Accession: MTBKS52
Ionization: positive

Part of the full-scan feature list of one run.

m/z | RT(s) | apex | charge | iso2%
102.036 | 323 | 6.2e0 | - | -
201.010 | 324 | 3.6e1 | - | -
112.018 | 324 | 2.5e1 | - | -
110.023 | 324 | 1.8e1 | - | -
171.997 | 324 | 1.1e1 | - | -
100.014 | 324 | 6.1e0 | - | -
111.524 | 325 | 1.1e1 | - | -
169.983 | 326 | 1.6e1 | - | -
659.189 | 327 | 4.4e1 | - | -
115.969 | 327 | 2.0e1 | - | -
720.238 | 327 | 1.1e1 | - | -
112.523 | 328 | 6.1e0 | - | -
660.180 | 328 | 1.4e1 | - | -
115.967 | 329 | 1.8e1 | - | -
111.989 | 329 | 1.9e1 | - | -
392.264 | 329 | 1.3e1 | - | -
159.967 | 329 | 1.2e1 | - | -
155.002 | 330 | 4.3e1 | - | -
182.985 | 330 | 3.3e1 | - | -
143.959 | 330 | 9.6e0 | - | -
745.204 | 331 | 3.2e1 | - | -
331.088 | 331 | 2.7e1 | - | -
495.153 | 331 | 1.8e1 | - | -
102.094 | 331 | 3.2e1 | - | -
155.008 | 332 | 4.1e1 | - | -
711.219 | 332 | 9.1e0 | - | -
691.222 | 333 | 3.4e1 | - | -
130.968 | 333 | 4.4e1 | - | -
185.988 | 334 | 2.4e1 | - | -
100.512 | 334 | 1.5e1 | - | -
112.018 | 334 | 2.3e1 | - | -
169.985 | 334 | 1.4e1 | - | -
145.971 | 335 | 8.0e0 | - | -
258.892 | 335 | 6.4e0 | - | -
743.232 | 336 | 5.1e0 | - | -
115.969 | 336 | 2.3e1 | - | -
137.988 | 337 | 7.1e0 | - | -
111.989 | 337 | 2.1e1 | - | -
156.972 | 337 | 1.1e1 | - | -
241.888 | 337 | 1.0e1 | - | -
102.091 | 338 | 1.7e1 | - | -
599.305 | 338 | 2.2e1 | - | -
127.975 | 338 | 7.1e0 | - | -
149.952 | 339 | 7.7e0 | - | -
155.004 | 339 | 4.0e1 | - | -
159.973 | 339 | 1.4e1 | - | -
111.521 | 340 | 9.1e0 | - | -
112.519 | 340 | 8.0e0 | - | -
110.521 | 340 | 5.1e0 | - | -
112.972 | 340 | 7.8e0 | - | -
804.218 | 340 | 7.1e0 | - | -
112.019 | 341 | 2.7e1 | - | -
169.980 | 341 | 1.8e1 | - | -
158.000 | 342 | 7.1e0 | - | -
741.204 | 342 | 4.1e1 | - | -
569.179 | 342 | 5.1e0 | - | -
139.988 | 343 | 1.7e1 | - | -
579.141 | 344 | 3.6e1 | - | -
772.227 | 344 | 2.7e1 | - | -
493.151 | 344 | 1.6e1 | - | -
140.966 | 344 | 6.1e0 | - | -
182.986 | 345 | 3.2e1 | - | -
142.964 | 345 | 1.3e1 | - | -
114.969 | 345 | 8.1e0 | - | -
130.007 | 345 | 5.1e0 | - | -
100.509 | 345 | 1.4e1 | - | -
655.168 | 345 | 8.1e0 | - | -
413.050 | 346 | 1.4e1 | - | -
213.155 | 347 | 2.3e1 | - | -
185.990 | 347 | 2.5e1 | - | -
172.009 | 347 | 8.1e0 | - | -
102.095 | 348 | 2.7e1 | - | -
169.981 | 348 | 1.7e1 | - | -
100.511 | 348 | 1.5e1 | - | -
158.002 | 348 | 1.4e1 | - | -
309.225 | 348 | 5.1e0 | - | -
186.961 | 349 | 3.6e1 | - | -
115.968 | 350 | 2.1e1 | - | -
309.225 | 350 | 5.1e0 | - | -
130.969 | 350 | 4.3e1 | - | -
143.969 | 350 | 9.1e0 | - | -
140.995 | 350 | 6.1e0 | - | -
102.095 | 351 | 2.7e1 | - | -
139.988 | 352 | 1.5e1 | - | -
111.526 | 352 | 9.0e0 | - | -
112.019 | 353 | 2.5e1 | - | -
171.156 | 353 | 1.1e1 | - | -
139.042 | 354 | 2.9e1 | - | -
182.988 | 354 | 2.7e1 | - | -
121.029 | 354 | 1.1e1 | - | -
102.030 | 355 | 5.1e0 | - | -
201.013 | 355 | 3.4e1 | - | -
112.959 | 356 | 1.1e1 | - | -
112.521 | 356 | 6.1e0 | - | -
127.974 | 357 | 6.1e0 | - | -
100.511 | 358 | 1.5e1 | - | -
100.013 | 359 | 6.1e0 | - | -
1461.258 | 359 | 1.6e1 | - | -
117.968 | 359 | 1.0e1 | - | -
242.894 | 359 | 6.1e0 | - | -
